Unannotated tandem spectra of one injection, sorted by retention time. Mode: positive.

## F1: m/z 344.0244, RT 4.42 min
{"data": [[193.012,17],[247.100,48],[254.106,22],[257.084,26],[259.098,100],[269.129,92],[270.131,56],[272.093,36],[274.110,79],[300.088,36]]}

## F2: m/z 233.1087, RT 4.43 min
{"data": [[119.049,27],[132.070,27],[132.959,26],[133.071,30],[145.075,94],[157.075,29],[158.082,50],[175.006,38],[213.136,35],[231.187,100]]}

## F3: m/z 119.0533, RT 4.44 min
{"data": [[91.067,44],[92.049,100]]}

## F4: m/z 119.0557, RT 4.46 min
{"data": [[91.044,7],[92.045,10],[93.049,18],[104.049,8],[119.059,100]]}

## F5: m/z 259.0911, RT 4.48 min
{"data": [[98.973,49],[129.044,26],[131.062,20],[184.101,24],[185.108,100],[186.113,27],[199.122,16],[211.123,24],[232.089,18],[241.135,16]]}

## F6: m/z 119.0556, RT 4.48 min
{"data": [[62.967,64],[91.049,49],[92.033,70],[92.049,100],[93.055,77],[98.954,64],[100.928,93]]}

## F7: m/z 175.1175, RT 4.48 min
{"data": [[119.062,11],[131.060,29],[132.068,100],[133.075,9],[145.076,46],[145.109,6],[146.082,7],[158.081,24],[159.088,14],[173.106,12]]}

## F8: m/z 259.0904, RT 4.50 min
{"data": [[98.975,40],[119.060,29],[129.042,30],[131.059,57],[131.084,28],[132.066,61],[133.075,40],[145.075,31],[173.108,100],[185.107,58]]}

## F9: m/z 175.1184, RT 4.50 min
{"data": [[98.977,11],[119.061,8],[131.060,10],[132.067,100],[133.070,29],[145.077,29],[157.076,26],[158.083,27],[159.089,10],[173.107,25]]}

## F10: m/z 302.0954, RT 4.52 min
{"data": [[129.044,36],[130.045,4],[147.055,12],[257.083,100],[258.087,19],[259.098,52],[260.100,14],[285.077,41],[286.080,7]]}

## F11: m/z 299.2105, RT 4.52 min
{"data": [[115.010,4],[129.044,47],[147.055,10],[179.103,5],[257.082,100],[259.099,15],[275.097,5],[285.078,46],[297.204,4]]}

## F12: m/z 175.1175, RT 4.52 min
{"data": [[70.052,7],[98.974,7],[131.059,42],[132.067,100],[133.073,10],[134.078,9],[145.075,11],[157.075,19],[158.082,16],[173.108,25]]}

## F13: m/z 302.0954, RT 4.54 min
{"data": [[129.045,49],[131.060,16],[145.075,6],[147.054,15],[257.082,100],[258.088,18],[259.098,49],[260.101,11],[285.077,36],[286.078,8]]}

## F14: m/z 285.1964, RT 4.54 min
{"data": [[88.024,60],[149.173,59],[151.003,60],[157.017,55],[159.095,89],[181.067,56],[209.106,100],[211.113,56],[269.203,66],[283.214,71]]}

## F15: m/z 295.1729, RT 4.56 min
{"data": [[119.059,14],[145.076,100],[146.085,43],[224.094,14],[239.119,39],[240.122,18],[247.093,28],[248.100,16],[265.131,19],[277.133,34]]}

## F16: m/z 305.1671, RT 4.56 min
{"data": [[104.048,10],[131.060,100],[132.064,8],[170.084,11],[185.108,41],[187.123,13],[259.097,34],[260.101,8],[271.182,16],[303.207,10]]}

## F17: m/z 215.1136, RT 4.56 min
{"data": [[132.958,7],[144.067,9],[157.077,14],[158.084,17],[171.092,28],[172.099,100],[173.103,11],[182.083,5],[183.090,7],[197.107,8]]}

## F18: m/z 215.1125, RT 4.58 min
{"data": [[132.957,5],[144.068,9],[157.076,16],[158.084,16],[171.092,39],[172.100,100],[173.103,10],[182.086,5],[197.107,7]]}

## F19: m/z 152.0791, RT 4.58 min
{"data": [[91.041,16],[104.049,14],[118.052,100],[119.056,14],[128.046,15],[130.067,11],[131.060,75],[132.068,38],[133.075,14],[143.059,9]]}

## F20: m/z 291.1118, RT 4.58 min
{"data": [[118.034,11],[119.050,16],[129.043,12],[131.062,11],[132.963,12],[173.964,11],[231.099,11],[247.099,100],[248.101,16],[275.088,12]]}

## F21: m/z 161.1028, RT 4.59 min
{"data": [[47.020,7],[115.965,6],[119.059,12],[124.994,5],[131.059,18],[132.067,27],[145.013,6],[145.076,100],[146.081,43],[147.089,5]]}

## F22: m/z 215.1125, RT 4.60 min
{"data": [[132.959,18],[142.954,6],[144.067,11],[157.076,25],[158.083,17],[171.092,50],[172.099,100],[173.102,10],[182.085,7],[197.107,11]]}

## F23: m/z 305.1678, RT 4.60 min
{"data": [[104.048,8],[131.060,100],[132.065,12],[145.076,9],[170.082,4],[185.106,14],[187.123,12],[259.099,10]]}

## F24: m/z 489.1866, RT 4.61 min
{"data": [[105.068,9],[106.073,9],[111.044,9],[121.064,25],[123.079,10],[195.091,9],[207.091,28],[223.086,100],[224.090,15],[369.147,25]]}

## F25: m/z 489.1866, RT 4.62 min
{"data": [[121.064,21],[129.055,19],[207.093,26],[223.087,100],[224.094,29],[235.131,28],[279.153,20],[290.896,19],[301.122,17],[369.137,22]]}

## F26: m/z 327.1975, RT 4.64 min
{"data": [[131.060,27],[132.068,100],[133.072,9],[145.075,7],[146.084,7],[199.121,17],[271.143,18],[281.201,13],[309.200,8],[325.229,28]]}

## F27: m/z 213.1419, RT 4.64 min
{"data": [[109.099,59],[114.948,45],[116.927,28],[121.100,30],[132.957,100],[137.095,64],[142.952,62],[157.072,27],[172.100,39],[185.088,24]]}

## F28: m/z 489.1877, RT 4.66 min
{"data": [[121.066,19],[195.090,9],[207.092,34],[208.094,8],[223.087,100],[224.092,19],[235.131,19],[279.156,9],[369.144,18],[370.154,6]]}

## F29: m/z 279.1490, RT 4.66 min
{"data": [[115.035,21],[124.046,20],[145.075,19],[163.073,65],[187.093,17],[203.104,45],[219.108,17],[221.113,100],[222.117,27],[277.139,19]]}

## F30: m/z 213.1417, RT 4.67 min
{"data": [[114.947,29],[131.949,15],[132.959,100],[142.953,38],[149.962,16],[150.970,35],[158.937,16],[172.100,23],[183.092,21],[211.097,16]]}

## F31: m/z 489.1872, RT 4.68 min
{"data": [[111.039,10],[121.064,23],[122.067,10],[195.092,10],[207.092,39],[208.098,13],[223.088,100],[224.093,19],[295.109,10],[369.140,18]]}

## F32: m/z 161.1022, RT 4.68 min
{"data": [[96.058,6],[118.080,6],[119.059,13],[131.062,9],[132.067,27],[133.069,6],[145.076,100],[146.020,10],[146.083,50],[147.090,11]]}

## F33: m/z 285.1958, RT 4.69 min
{"data": [[116.971,69],[117.040,66],[131.059,84],[140.961,71],[141.029,72],[147.116,100],[159.094,93],[175.117,64],[193.158,78],[269.205,70]]}

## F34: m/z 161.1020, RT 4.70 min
{"data": [[117.069,6],[119.058,8],[120.059,9],[131.059,7],[132.068,24],[133.043,7],[133.068,6],[145.076,100],[146.084,38],[147.087,9]]}

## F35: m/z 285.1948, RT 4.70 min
{"data": [[107.086,60],[137.096,80],[145.076,100],[155.105,66],[161.127,70],[171.120,68],[177.121,61],[183.093,86],[195.066,60],[283.184,60]]}

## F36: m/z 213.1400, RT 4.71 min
{"data": [[114.946,20],[132.957,100],[140.955,18],[142.953,29],[147.077,17],[150.966,25],[172.099,22],[173.960,20],[179.064,19],[207.071,18]]}

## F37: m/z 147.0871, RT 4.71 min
{"data": [[104.047,8],[109.057,9],[111.986,9],[119.058,8],[119.087,7],[125.020,9],[129.990,9],[131.058,45],[132.067,100],[145.080,9]]}

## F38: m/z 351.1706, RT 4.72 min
{"data": [[131.060,23],[132.063,7],[141.114,7],[145.075,100],[146.080,29],[159.089,21],[189.102,62],[190.105,19],[213.080,7],[261.110,10]]}

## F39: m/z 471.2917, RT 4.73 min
{"data": [[95.080,13],[102.090,100],[103.092,14],[123.116,35],[184.169,22],[223.085,16],[241.177,19],[302.197,15],[313.064,14],[424.308,18]]}

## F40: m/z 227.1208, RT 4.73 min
{"data": [[107.081,26],[121.099,32],[123.080,100],[130.074,33],[145.098,46],[149.095,34],[151.110,33],[158.084,43],[159.091,52],[163.109,34]]}

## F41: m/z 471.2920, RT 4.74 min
{"data": [[102.090,100],[110.090,9],[122.104,10],[123.115,35],[124.119,11],[128.106,16],[184.169,10],[214.961,9],[271.081,9],[302.197,13]]}

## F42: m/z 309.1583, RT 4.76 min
{"data": [[123.037,33],[181.086,50],[183.093,49],[203.102,39],[210.089,58],[211.097,57],[251.126,42],[253.106,100],[254.107,48],[263.096,44]]}

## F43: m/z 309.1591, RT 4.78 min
{"data": [[123.041,30],[124.049,30],[138.088,34],[164.084,28],[195.067,37],[210.088,71],[211.096,39],[251.121,56],[253.105,100],[291.149,29]]}

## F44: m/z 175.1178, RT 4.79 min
{"data": [[119.061,12],[120.076,13],[131.061,42],[132.068,100],[133.074,21],[145.076,23],[157.073,20],[158.081,25],[159.089,13],[173.107,19]]}

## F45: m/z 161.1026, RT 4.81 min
{"data": [[105.066,15],[117.064,11],[119.062,20],[123.831,10],[129.021,9],[131.057,25],[132.069,32],[133.073,15],[145.075,100],[146.081,80]]}

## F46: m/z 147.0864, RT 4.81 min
{"data": [[85.863,10],[96.111,13],[96.960,10],[107.065,10],[119.056,19],[131.062,34],[132.067,100],[133.067,20],[145.077,11],[147.090,54]]}

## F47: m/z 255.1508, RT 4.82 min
{"data": [[123.077,31],[132.959,45],[133.075,30],[137.092,34],[142.953,26],[149.964,21],[191.975,30],[195.103,47],[219.140,100],[237.147,47]]}

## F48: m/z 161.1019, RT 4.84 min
{"data": [[65.055,5],[76.921,6],[115.054,9],[119.062,16],[131.058,10],[132.067,21],[144.062,6],[145.076,100],[146.083,38],[147.085,6]]}

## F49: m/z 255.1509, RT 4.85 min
{"data": [[115.052,27],[131.048,32],[137.095,44],[141.068,45],[144.057,100],[159.082,30],[169.079,23],[195.100,47],[219.137,25],[237.146,27]]}

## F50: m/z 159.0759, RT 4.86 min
{"data": [[98.974,28],[103.960,11],[119.058,25],[131.059,27],[132.069,27],[144.056,17],[145.076,100],[146.084,51],[147.079,11],[153.018,12]]}

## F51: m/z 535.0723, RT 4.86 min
{"data": [[94.072,14],[125.096,15],[249.040,14],[279.038,100],[279.155,32],[280.042,29],[280.154,15],[309.164,24],[354.030,15],[375.131,17]]}

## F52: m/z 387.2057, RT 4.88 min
{"data": [[104.048,6],[131.060,100],[132.064,11],[133.077,5],[181.121,5],[211.122,8],[257.171,10],[269.100,6],[269.164,36],[270.169,10]]}

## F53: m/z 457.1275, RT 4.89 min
{"data": [[145.074,41],[147.055,16],[217.080,19],[285.078,13],[304.108,14],[313.073,100],[314.077,40],[315.086,22],[411.134,31],[439.138,14]]}

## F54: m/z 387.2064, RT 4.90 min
{"data": [[104.047,6],[131.061,100],[132.064,14],[170.084,6],[171.091,6],[185.106,7],[211.123,6],[257.168,10],[269.166,32],[270.164,9]]}

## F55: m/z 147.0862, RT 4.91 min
{"data": [[92.048,9],[104.045,12],[105.063,10],[119.059,12],[121.063,9],[131.065,10],[132.068,100],[133.066,9],[145.077,9],[147.089,37]]}

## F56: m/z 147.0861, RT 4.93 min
{"data": [[99.946,10],[105.068,11],[115.046,10],[119.056,10],[120.054,9],[131.060,32],[132.067,100],[132.100,10],[133.067,21],[145.068,11]]}

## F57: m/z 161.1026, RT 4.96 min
{"data": [[91.049,9],[95.949,9],[105.033,11],[119.062,32],[131.060,20],[132.068,30],[133.072,8],[145.075,100],[146.082,63],[147.085,12]]}

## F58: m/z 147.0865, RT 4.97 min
{"data": [[91.051,11],[92.047,10],[103.053,11],[105.055,9],[115.048,11],[119.060,11],[131.060,51],[132.066,100],[133.070,12],[141.822,10]]}

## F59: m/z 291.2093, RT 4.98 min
{"data": [[103.915,18],[121.111,16],[153.094,15],[159.056,26],[162.065,16],[177.063,33],[233.130,23],[247.099,100],[248.102,21],[259.119,15]]}

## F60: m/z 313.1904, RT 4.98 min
{"data": [[139.117,30],[143.051,29],[149.059,33],[171.008,42],[182.078,45],[211.091,28],[271.152,100],[296.102,30],[297.192,37],[299.265,28]]}

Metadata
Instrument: impact
Material: sea spray aerosol
Method: injection 10 uL
Extract: aerosol headspace collection
Study: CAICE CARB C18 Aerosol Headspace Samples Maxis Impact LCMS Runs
